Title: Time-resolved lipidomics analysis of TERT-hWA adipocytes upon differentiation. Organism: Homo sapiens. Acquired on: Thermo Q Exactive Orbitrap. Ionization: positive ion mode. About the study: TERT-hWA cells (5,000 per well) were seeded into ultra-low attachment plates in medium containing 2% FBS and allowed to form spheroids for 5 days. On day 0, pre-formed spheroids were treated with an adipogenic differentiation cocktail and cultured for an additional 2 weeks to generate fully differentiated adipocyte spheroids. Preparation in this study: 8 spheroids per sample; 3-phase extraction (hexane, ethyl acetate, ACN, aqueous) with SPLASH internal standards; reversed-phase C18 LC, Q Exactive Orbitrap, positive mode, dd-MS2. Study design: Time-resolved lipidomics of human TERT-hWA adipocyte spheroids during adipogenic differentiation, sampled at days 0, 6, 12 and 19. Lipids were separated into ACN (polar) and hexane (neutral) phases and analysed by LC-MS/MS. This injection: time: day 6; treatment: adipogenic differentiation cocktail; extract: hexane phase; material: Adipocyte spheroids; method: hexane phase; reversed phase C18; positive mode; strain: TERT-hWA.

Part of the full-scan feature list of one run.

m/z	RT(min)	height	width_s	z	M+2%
311.256	0.19	9.1e3	19	-	-
454.329	0.33	1.4e4	24	-	-
609.381	0.33	1.1e4	22	-	-
420.260	0.33	9.0e3	11	-	-
378.322	0.37	1.3e4	30	-	-
319.285	0.37	1.0e4	24	-	-
418.810	0.42	1.1e4	19	-	-
408.333	0.42	1.0e4	22	-	-
283.149	0.42	8.5e3	14	-	-
457.234	0.42	8.4e3	22	-	-
587.367	0.46	1.1e4	32	-	-
256.062	0.46	9.6e3	16	-	-
654.333	0.51	1.0e4	22	-	-
316.870	0.51	9.9e3	11	-	-
253.216	0.51	9.4e3	32	-	-
283.226	0.60	1.1e4	27	-	-
328.151	0.60	9.4e3	22	-	-
488.873	0.77	2.1e5	13	-	-
474.292	0.77	2.1e5	8	-	-
566.890	0.77	2.0e5	13	-	-
556.861	0.77	2.0e5	11	-	-
624.848	0.77	1.8e5	13	-	-
383.204	0.77	1.6e5	19	-	-
692.835	0.77	1.5e5	11	-	-
634.877	0.77	1.5e5	13	-	-
546.832	0.77	1.4e5	11	-	-
702.864	0.77	1.4e5	13	-	-
410.857	0.77	1.3e5	11	-	-
416.267	0.77	1.2e5	16	-	-
490.870	0.77	1.2e5	19	-	-
342.869	0.77	1.0e5	13	-	-
422.882	0.77	1.0e5	11	-	-
412.853	0.77	1.0e5	16	-	-
457.278	0.77	9.8e4	19	-	-
251.165	0.77	8.2e4	35	-	-
416.286	0.82	2.6e5	11	-	-
399.251	0.82	2.0e5	11	-	-
460.312	0.82	1.4e5	11	-	-
257.223	0.82	1.3e5	11	-	-
270.978	0.82	1.2e5	8	-	-
